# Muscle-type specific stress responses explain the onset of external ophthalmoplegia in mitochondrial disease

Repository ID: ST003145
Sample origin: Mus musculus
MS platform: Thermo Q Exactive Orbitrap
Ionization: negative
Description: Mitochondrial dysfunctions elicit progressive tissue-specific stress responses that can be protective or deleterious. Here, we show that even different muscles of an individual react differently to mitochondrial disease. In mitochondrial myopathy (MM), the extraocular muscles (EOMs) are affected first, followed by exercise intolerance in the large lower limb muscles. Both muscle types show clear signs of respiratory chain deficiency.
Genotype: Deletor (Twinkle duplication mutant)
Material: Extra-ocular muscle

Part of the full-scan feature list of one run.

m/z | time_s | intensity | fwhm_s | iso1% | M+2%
311.223 | 132 | 4.1e6 | 15 | - | -
283.229 | 132 | 3.4e6 | 14 | - | -
341.270 | 132 | 3.3e6 | 13 | - | -
285.243 | 132 | 3.2e6 | 14 | - | -
355.286 | 132 | 2.7e6 | 13 | - | -
177.139 | 132 | 2.6e6 | 10 | - | -
319.228 | 132 | 2.3e6 | 14 | - | -
267.233 | 132 | 2.1e6 | 12 | - | -
249.153 | 132 | 2.1e6 | 9 | - | -
67.177 | 132 | 1.2e6 | 19 | - | -
199.170 | 133 | 3.2e6 | 12 | - | -
239.129 | 133 | 2.5e6 | 14 | - | -
275.202 | 133 | 1.9e6 | 16 | - | -
483.442 | 133 | 1.8e6 | 14 | - | -
220.147 | 133 | 1.3e6 | 10 | - | -
436.254 | 133 | 1.2e6 | 9 | - | -
236.105 | 134 | 3.1e6 | 12 | - | -
170.131 | 134 | 3.1e6 | 8 | - | -
227.084 | 134 | 1.9e6 | 13 | - | -
257.212 | 134 | 1.8e6 | 19 | - | -
258.242 | 134 | 1.7e6 | 13 | - | -
313.238 | 135 | 5.0e6 | 16 | 32 | -
241.181 | 135 | 3.7e6 | 12 | - | -
272.231 | 135 | 3.5e6 | 15 | - | -
283.192 | 135 | 2.8e6 | 10 | - | -
327.255 | 135 | 2.6e6 | 17 | - | -
269.176 | 135 | 1.2e6 | 13 | - | -
297.207 | 135 | 1.1e6 | 12 | - | -
201.150 | 135 | 1.0e6 | 6 | - | -
315.254 | 137 | 4.4e6 | 16 | 21 | -
255.339 | 137 | 3.7e6 | 12 | - | -
255.122 | 137 | 3.7e6 | 8 | - | -
227.165 | 137 | 3.0e6 | 14 | - | -
255.215 | 137 | 2.8e6 | 8 | - | -
614.547 | 137 | 2.4e6 | 17 | - | -
243.196 | 137 | 2.3e6 | 15 | - | -
585.511 | 137 | 1.8e6 | 15 | - | -
295.181 | 137 | 1.4e6 | 8 | - | -
388.299 | 138 | 2.6e6 | 24 | - | -
389.302 | 138 | 1.2e6 | 7 | - | -
257.176 | 138 | 9.0e5 | 17 | - | -
269.138 | 138 | 8.8e5 | 8 | - | -
284.139 | 138 | 7.8e5 | 10 | - | -
299.252 | 138 | 6.8e5 | 5 | - | -
213.150 | 139 | 3.8e6 | 12 | - | -
163.123 | 139 | 2.6e6 | 13 | - | -
135.066 | 140 | 1.8e6 | 36 | - | -
373.260 | 140 | 1.3e6 | 12 | - | -
171.139 | 140 | 1.3e6 | 17 | - | -
185.155 | 140 | 9.7e5 | 13 | - | -
380.317 | 140 | 7.1e5 | 10 | - | -
357.301 | 141 | 4.9e6 | 26 | - | -
329.270 | 141 | 3.1e6 | 26 | 31 | -
435.250 | 141 | 3.0e6 | 19 | - | -
209.095 | 141 | 1.1e6 | 8 | - | -
268.068 | 142 | 3.9e6 | 13 | - | -
156.116 | 142 | 3.8e6 | 12 | - | -
217.053 | 142 | 2.6e6 | 14 | - | -
401.291 | 142 | 2.4e6 | 24 | - | -
418.318 | 142 | 1.8e6 | 30 | - | -
398.328 | 142 | 1.2e6 | 26 | - | -
243.160 | 142 | 9.8e5 | 17 | - | -
170.113 | 142 | 9.4e5 | 8 | - | -
327.218 | 142 | 8.5e5 | 12 | - | -
301.202 | 142 | 7.6e5 | 20 | - | -
173.118 | 144 | 1.2e6 | 8 | - | -
178.129 | 144 | 7.4e5 | 12 | - | -
343.249 | 144 | 7.0e5 | 8 | - | -
299.223 | 145 | 2.1e6 | 19 | - | -
201.113 | 145 | 2.0e6 | 10 | - | -
390.286 | 145 | 1.5e6 | 22 | - | -
241.145 | 145 | 1.4e6 | 14 | - | -
229.217 | 145 | 6.7e5 | 14 | - | -
199.134 | 146 | 3.7e6 | 14 | - | -
149.108 | 146 | 3.2e6 | 9 | - | -
215.165 | 146 | 1.4e6 | 13 | - | -
243.233 | 146 | 1.3e6 | 14 | - | -
285.280 | 146 | 1.2e6 | 14 | - | -
287.223 | 146 | 1.1e6 | 16 | - | -
370.333 | 147 | 6.1e5 | 8 | - | -
212.314 | 148 | 5.1e5 | 13 | - | -
452.279 | 148 | 4.8e5 | 16 | - | -
227.129 | 149 | 1.6e6 | 13 | - | -
194.082 | 149 | 7.5e5 | 17 | - | -
402.294 | 149 | 6.8e5 | 19 | - | -
142.100 | 151 | 3.7e6 | 10 | - | -
260.060 | 151 | 8.8e5 | 13 | - | -
165.041 | 151 | 7.4e5 | 21 | - | -
219.176 | 151 | 5.0e5 | 24 | - | -
185.118 | 152 | 5.6e6 | 12 | 10 | -
242.176 | 152 | 5.2e6 | 12 | 15 | -
143.108 | 152 | 4.2e6 | 13 | - | -
285.207 | 152 | 2.1e6 | 12 | - | -
163.105 | 152 | 5.9e5 | 12 | - | -
61.005 | 153 | 4.3e6 | 7 | - | -
478.294 | 153 | 1.2e6 | 27 | - | -
142.602 | 153 | 1.0e6 | 12 | - | -
249.171 | 153 | 5.5e5 | 22 | - | -
213.113 | 154 | 1.5e6 | 16 | - | -
201.150 | 154 | 1.2e6 | 15 | - | -
164.113 | 154 | 1.0e6 | 13 | - | -
171.121 | 154 | 8.5e5 | 19 | - | -
268.203 | 154 | 6.0e5 | 8 | - | -
482.216 | 154 | 6.0e5 | 9 | - | -
269.176 | 154 | 4.2e5 | 10 | - | -
315.145 | 154 | 4.2e5 | 12 | - | -
129.092 | 155 | 1.8e6 | 15 | - | -
226.181 | 155 | 5.2e5 | 21 | - | -
317.161 | 156 | 4.6e5 | 12 | - | -
257.248 | 156 | 4.4e5 | 15 | - | -
327.255 | 156 | 4.2e5 | 7 | - | -
288.254 | 158 | 9.0e5 | 13 | - | -
141.092 | 158 | 5.5e5 | 27 | - | -
155.108 | 158 | 3.9e5 | 22 | - | -
286.079 | 159 | 9.8e5 | 13 | - | -
283.140 | 159 | 6.7e5 | 10 | - | -
255.125 | 159 | 6.1e5 | 8 | - | -
228.160 | 159 | 4.6e5 | 13 | - | -
135.092 | 160 | 4.4e6 | 9 | - | -
61.006 | 160 | 3.4e6 | 6 | - | -
175.098 | 160 | 7.8e5 | 13 | - | -
156.097 | 160 | 4.6e5 | 13 | - | -
170.119 | 160 | 3.8e5 | 17 | - | -
171.103 | 161 | 5.6e6 | 15 | 11 | -
271.191 | 161 | 2.1e6 | 10 | 18 | -
187.134 | 161 | 1.4e6 | 12 | - | -
135.594 | 161 | 1.0e6 | 6 | - | -
163.077 | 161 | 4.8e5 | 23 | - | -
283.389 | 161 | 4.2e5 | 13 | - | -
380.317 | 161 | 3.9e5 | 16 | - | -
243.124 | 161 | 3.5e5 | 15 | - | -
179.071 | 162 | 4.9e6 | 10 | 11 | -
153.019 | 162 | 3.5e5 | 14 | - | -
154.088 | 162 | 2.5e5 | 6 | - | -
300.182 | 163 | 1.2e6 | 10 | - | -
195.066 | 163 | 5.2e5 | 16 | - | -
241.108 | 163 | 3.6e5 | 9 | - | -
154.064 | 163 | 3.3e5 | 12 | - | -
291.137 | 163 | 2.7e5 | 6 | - | -
115.040 | 163 | 2.2e5 | 7 | - | -
183.103 | 165 | 3.6e6 | 17 | 20 | -
260.223 | 165 | 5.3e5 | 8 | - | -
418.245 | 165 | 4.9e5 | 12 | - | -
199.061 | 165 | 4.1e5 | 16 | - | -
297.171 | 165 | 2.3e5 | 7 | - | -
296.100 | 166 | 5.9e6 | 12 | 13 | 9
60.981 | 166 | 3.2e6 | 12 | - | -
165.092 | 166 | 4.0e5 | 17 | - | -
72.009 | 166 | 2.6e5 | 14 | - | -
115.077 | 167 | 5.3e6 | 8 | 10 | -
80.965 | 167 | 4.7e5 | 51 | - | -
149.090 | 167 | 4.6e5 | 9 | - | -
157.105 | 168 | 4.8e5 | 16 | - | -
145.124 | 169 | 8.0e5 | 10 | - | -
112.986 | 169 | 6.5e5 | 7 | - | -
149.061 | 169 | 3.5e5 | 12 | - | -
151.077 | 169 | 3.3e5 | 17 | - | -
207.012 | 169 | 2.9e5 | 8 | - | -
187.098 | 170 | 1.9e6 | 10 | - | -
155.071 | 170 | 3.6e5 | 34 | - | -
299.186 | 170 | 3.5e5 | 9 | - | -
153.092 | 170 | 3.4e5 | 12 | - | -
183.066 | 170 | 3.0e5 | 9 | - | -
128.084 | 171 | 5.2e6 | 6 | - | -
181.087 | 171 | 3.6e6 | 6 | 13 | -
257.176 | 171 | 2.3e6 | 7 | 20 | -
173.118 | 171 | 1.9e6 | 7 | - | -
254.116 | 171 | 1.1e6 | 7 | - | -
128.586 | 171 | 1.0e6 | 6 | - | -
172.991 | 171 | 8.6e5 | 12 | - | -
197.082 | 171 | 7.1e5 | 27 | - | -
213.077 | 171 | 5.2e5 | 10 | - | -
227.093 | 171 | 4.5e5 | 6 | - | -
125.061 | 171 | 4.3e5 | 9 | - | -
139.077 | 171 | 3.8e5 | 5 | - | -
143.071 | 173 | 4.4e6 | 3 | 13 | -
199.098 | 173 | 4.2e6 | 19 | 12 | -
169.087 | 173 | 3.5e6 | 7 | - | -
190.145 | 173 | 3.2e6 | 7 | 9 | -
159.103 | 173 | 2.2e6 | 7 | - | -
59.014 | 173 | 1.8e6 | 129 | - | -
150.097 | 173 | 1.2e6 | 5 | - | -
127.077 | 173 | 7.0e5 | 10 | - | -
201.077 | 173 | 6.9e5 | 10 | - | -
173.082 | 173 | 6.3e5 | 8 | - | -
168.030 | 173 | 6.1e5 | 6 | - | -
169.124 | 173 | 5.4e5 | 20 | - | -
142.082 | 173 | 5.0e5 | 5 | - | -
187.061 | 173 | 5.0e5 | 8 | - | -
159.066 | 173 | 4.8e5 | 9 | - | -
217.108 | 173 | 4.6e5 | 19 | - | -
136.082 | 173 | 4.2e5 | 5 | - | -
203.129 | 173 | 3.7e5 | 7 | - | -
231.124 | 173 | 3.6e5 | 15 | - | -
120.067 | 173 | 3.0e5 | 9 | - | -
145.051 | 173 | 2.4e5 | 9 | - | -
151.040 | 174 | 5.4e6 | 6 | 8 | -
121.077 | 174 | 5.3e6 | 6 | - | -
185.082 | 174 | 5.0e6 | 6 | 13 | -
171.066 | 174 | 4.4e6 | 5 | - | -
243.160 | 174 | 4.1e6 | 5 | 12 | -
229.145 | 174 | 1.8e6 | 6 | - | -
131.071 | 174 | 1.8e6 | 5 | - | -
186.114 | 174 | 1.6e6 | 6 | - | -
114.069 | 174 | 1.4e6 | 5 | - | -
161.118 | 174 | 1.1e6 | 8 | - | -
101.061 | 174 | 1.0e6 | 16 | - | -
273.171 | 174 | 8.0e5 | 5 | - | -
210.044 | 174 | 6.6e5 | 5 | - | -
143.090 | 174 | 6.5e5 | 6 | - | -
215.093 | 174 | 6.4e5 | 7 | - | -
287.186 | 174 | 6.2e5 | 6 | - | -
157.051 | 174 | 6.1e5 | 8 | - | -
237.125 | 174 | 6.1e5 | 30 | - | -
259.155 | 174 | 5.5e5 | 6 | - | -
167.071 | 174 | 5.0e5 | 19 | - | -
203.093 | 174 | 4.9e5 | 7 | - | -
229.108 | 174 | 3.6e5 | 7 | - | -
99.009 | 174 | 3.3e5 | 5 | - | -
145.087 | 175 | 1.1e6 | 15 | - | -
264.137 | 175 | 1.1e6 | 6 | - | -
136.017 | 175 | 4.1e5 | 8 | - | -
257.139 | 175 | 3.7e5 | 9 | - | -
134.007 | 175 | 2.4e5 | 12 | - | -
129.056 | 176 | 2.5e6 | 22 | 7 | -
89.025 | 177 | 5.2e6 | 79 | - | -
116.072 | 177 | 2.1e5 | 8 | - | -
166.054 | 178 | 1.2e6 | 84 | - | -
147.066 | 181 | 3.2e5 | 19 | - | -
102.056 | 181 | 2.3e5 | 16 | - | -
62.013 | 182 | 2.7e5 | 7 | - | -
57.034 | 183 | 3.5e5 | 17 | - | -
299.260 | 183 | 1.8e5 | 7 | - | -
169.098 | 184 | 3.2e5 | 30 | - | -
91.040 | 185 | 4.7e5 | 65 | - | -
60.987 | 188 | 9.9e5 | 11 | - | -
85.030 | 189 | 6.2e5 | 14 | - | -
61.044 | 189 | 5.0e5 | 68 | - | -
96.970 | 189 | 4.8e5 | 41 | - | -
60.988 | 190 | 1.9e6 | 10 | - | -
182.979 | 192 | 7.6e5 | 37 | - | -
133.051 | 194 | 3.1e5 | 8 | - | -
115.040 | 195 | 5.6e5 | 30 | - | -
128.084 | 195 | 3.8e5 | 18 | - | -
89.025 | 196 | 5.9e6 | 61 | - | -
156.013 | 196 | 3.3e5 | 11 | - | -
62.013 | 196 | 2.6e5 | 8 | - | -
116.072 | 196 | 2.5e5 | 42 | - | -
213.078 | 197 | 2.7e5 | 8 | - | -
159.066 | 197 | 2.1e5 | 9 | - | -
60.980 | 198 | 5.0e6 | 5 | - | -
218.103 | 198 | 5.2e5 | 14 | - | -
173.082 | 199 | 2.7e5 | 6 | - | -
90.028 | 201 | 3.5e5 | 42 | - | -
86.025 | 202 | 3.3e5 | 44 | - | -
188.986 | 204 | 1.3e6 | 22 | - | -
257.176 | 204 | 2.8e5 | 16 | - | -
57.034 | 204 | 2.7e5 | 8 | - | -
91.649 | 205 | 1.8e5 | 11 | - | -
61.012 | 206 | 3.8e5 | 14 | - | -
62.013 | 206 | 3.0e5 | 12 | - | -
183.103 | 206 | 2.6e5 | 29 | - | -
147.066 | 206 | 2.3e5 | 19 | - | -
187.134 | 209 | 2.5e5 | 35 | - | -
187.098 | 209 | 2.2e5 | 14 | - | -
62.997 | 210 | 5.6e6 | 7 | - | -
210.044 | 210 | 3.4e5 | 11 | - | -
149.001 | 211 | 4.7e6 | 41 | - | -
75.014 | 211 | 3.4e5 | 26 | - | -
104.080 | 212 | 8.4e5 | 42 | - | -
88.041 | 212 | 4.2e5 | 14 | - | -
242.007 | 212 | 2.3e5 | 7 | - | -
61.006 | 213 | 5.0e6 | 8 | - | -
179.012 | 213 | 8.5e5 | 43 | - | -
156.013 | 213 | 2.7e5 | 11 | - | -
122.044 | 213 | 2.0e5 | 7 | - | -
129.092 | 213 | 1.9e5 | 6 | - | -
62.997 | 216 | 5.1e6 | 7 | - | -
60.998 | 216 | 1.7e6 | 5 | - | -
75.016 | 216 | 5.1e5 | 13 | - | -
89.061 | 218 | 1.9e6 | 28 | - | -
74.991 | 218 | 1.6e6 | 15 | - | -
75.002 | 220 | 4.5e5 | 26 | - | -
74.992 | 222 | 1.8e6 | 20 | - | -
89.061 | 223 | 2.0e6 | 22 | - | -
130.087 | 223 | 5.7e5 | 8 | - | -
61.006 | 225 | 4.5e6 | 5 | - | -
75.026 | 226 | 1.7e6 | 7 | - | -
60.988 | 226 | 1.1e6 | 12 | - | -
165.041 | 226 | 2.9e5 | 32 | - | -
59.985 | 228 | 6.9e5 | 47 | - | -
199.171 | 229 | 2.7e5 | 39 | - | -
72.009 | 229 | 2.2e5 | 21 | - | -
171.139 | 229 | 1.8e5 | 5 | - | -
239.060 | 230 | 2.5e5 | 19 | - | -
76.014 | 230 | 2.3e5 | 13 | - | -
91.649 | 230 | 1.5e5 | 12 | - | -
60.980 | 231 | 4.6e6 | 5 | - | -
75.012 | 233 | 6.8e5 | 5 | - | -
75.015 | 233 | 4.0e5 | 25 | - | -
61.005 | 235 | 4.3e6 | 5 | - | -
60.980 | 235 | 3.8e6 | 6 | - | -
75.007 | 235 | 1.8e6 | 12 | - | -
74.991 | 235 | 1.2e6 | 6 | - | -
103.077 | 237 | 2.4e6 | 9 | - | -
60.988 | 237 | 1.6e6 | 8 | - | -
156.013 | 239 | 2.5e5 | 43 | - | -
75.007 | 240 | 1.9e6 | 8 | - | -
96.970 | 240 | 1.9e5 | 13 | - | -
61.005 | 243 | 4.3e6 | 9 | - | -
60.998 | 244 | 1.1e6 | 5 | - | -
154.087 | 244 | 2.1e5 | 13 | - | -
91.022 | 245 | 2.3e6 | 14 | - | -
178.018 | 245 | 1.1e6 | 12 | - | -
129.092 | 245 | 2.8e5 | 29 | - | -
241.073 | 246 | 6.6e5 | 6 | - | -
168.964 | 246 | 2.3e5 | 7 | - | -
116.935 | 246 | 2.1e5 | 6 | - | -
237.124 | 247 | 1.8e6 | 7 | 14 | -
257.176 | 247 | 1.6e6 | 6 | - | -
150.097 | 247 | 1.4e6 | 6 | - | -
142.082 | 247 | 1.0e6 | 5 | - | -
227.140 | 247 | 8.6e5 | 5 | - | -
149.090 | 247 | 6.8e5 | 5 | - | -
131.071 | 247 | 6.8e5 | 5 | - | -
201.125 | 247 | 4.7e5 | 5 | - | -
114.937 | 247 | 4.3e5 | 8 | - | -
213.077 | 247 | 4.1e5 | 8 | - | -
245.151 | 247 | 4.0e5 | 5 | - | -
243.160 | 249 | 6.0e6 | 5 | 12 | -
126.936 | 249 | 5.9e6 | 5 | - | -
186.114 | 249 | 5.6e6 | 5 | 12 | -
157.051 | 249 | 5.6e6 | 5 | - | -
117.056 | 249 | 5.6e6 | 5 | 8 | -
143.071 | 249 | 5.5e6 | 6 | - | -
61.005 | 249 | 4.2e6 | 12 | - | -
128.933 | 249 | 4.0e6 | 5 | - | -
128.084 | 249 | 3.9e6 | 6 | - | -
174.023 | 249 | 3.6e6 | 5 | - | -
145.087 | 249 | 3.2e6 | 5 | - | -
151.040 | 249 | 2.6e6 | 6 | - | -
178.051 | 249 | 2.3e6 | 5 | - | -
159.103 | 249 | 2.2e6 | 6 | - | -
185.082 | 249 | 2.0e6 | 6 | - | -
133.087 | 249 | 2.0e6 | 6 | - | -
143.090 | 249 | 2.0e6 | 5 | - | -
113.061 | 249 | 1.7e6 | 6 | - | -
127.077 | 249 | 1.6e6 | 6 | - | -
187.098 | 249 | 1.6e6 | 5 | - | -
121.578 | 249 | 1.5e6 | 6 | - | -
199.098 | 249 | 1.4e6 | 5 | - | -
87.045 | 249 | 1.3e6 | 6 | - | -
135.074 | 249 | 1.2e6 | 6 | - | -
99.009 | 249 | 1.2e6 | 5 | - | -
201.113 | 249 | 1.1e6 | 6 | - | -
77.040 | 249 | 1.1e6 | 5 | - | -
124.991 | 249 | 1.1e6 | 5 | - | -
136.082 | 249 | 1.1e6 | 6 | - | -
188.072 | 249 | 1.0e6 | 3 | - | -
82.946 | 249 | 1.0e6 | 5 | - | -
159.066 | 249 | 1.0e6 | 6 | - | -
287.186 | 249 | 1.0e6 | 5 | - | -
215.093 | 249 | 9.8e5 | 6 | - | -
233.103 | 249 | 9.5e5 | 5 | - | -
145.051 | 249 | 9.4e5 | 8 | - | -
131.035 | 249 | 9.3e5 | 3 | - | -
201.077 | 249 | 8.8e5 | 5 | - | -
130.033 | 249 | 8.7e5 | 5 | - | -
231.135 | 249 | 8.4e5 | 5 | - | -
190.054 | 249 | 8.4e5 | 5 | - | -
203.093 | 249 | 8.0e5 | 7 | - | -
208.075 | 249 | 7.7e5 | 5 | - | -
147.066 | 249 | 7.6e5 | 6 | - | -
176.039 | 249 | 7.4e5 | 5 | - | -
128.586 | 249 | 7.1e5 | 5 | - | -
189.077 | 249 | 7.1e5 | 8 | - | -
143.035 | 249 | 7.1e5 | 5 | - | -
84.943 | 249 | 7.0e5 | 5 | - | -
301.202 | 249 | 6.7e5 | 5 | - | -
114.571 | 249 | 6.5e5 | 6 | - | -
217.108 | 249 | 6.3e5 | 5 | - | -
173.082 | 249 | 6.2e5 | 9 | - | -
134.047 | 249 | 5.9e5 | 7 | - | -
133.051 | 249 | 5.8e5 | 5 | - | -
183.103 | 249 | 5.7e5 | 7 | - | -
93.035 | 249 | 5.7e5 | 6 | - | -
122.038 | 249 | 4.9e5 | 6 | - | -
194.013 | 249 | 4.6e5 | 5 | - | -
169.087 | 249 | 4.6e5 | 8 | - | -
241.083 | 249 | 4.1e5 | 5 | - | -
203.129 | 249 | 4.1e5 | 3 | - | -
181.087 | 249 | 4.0e5 | 8 | - | -
259.155 | 249 | 3.9e5 | 10 | - | -
126.002 | 249 | 3.1e5 | 8 | - | -
241.144 | 249 | 2.9e5 | 8 | - | -
188.093 | 249 | 1.4e5 | 9 | - | -
114.069 | 250 | 3.4e6 | 7 | - | -
59.014 | 250 | 1.8e6 | 81 | - | -
125.036 | 250 | 1.5e6 | 6 | - | -
85.030 | 250 | 1.0e6 | 8 | - | -
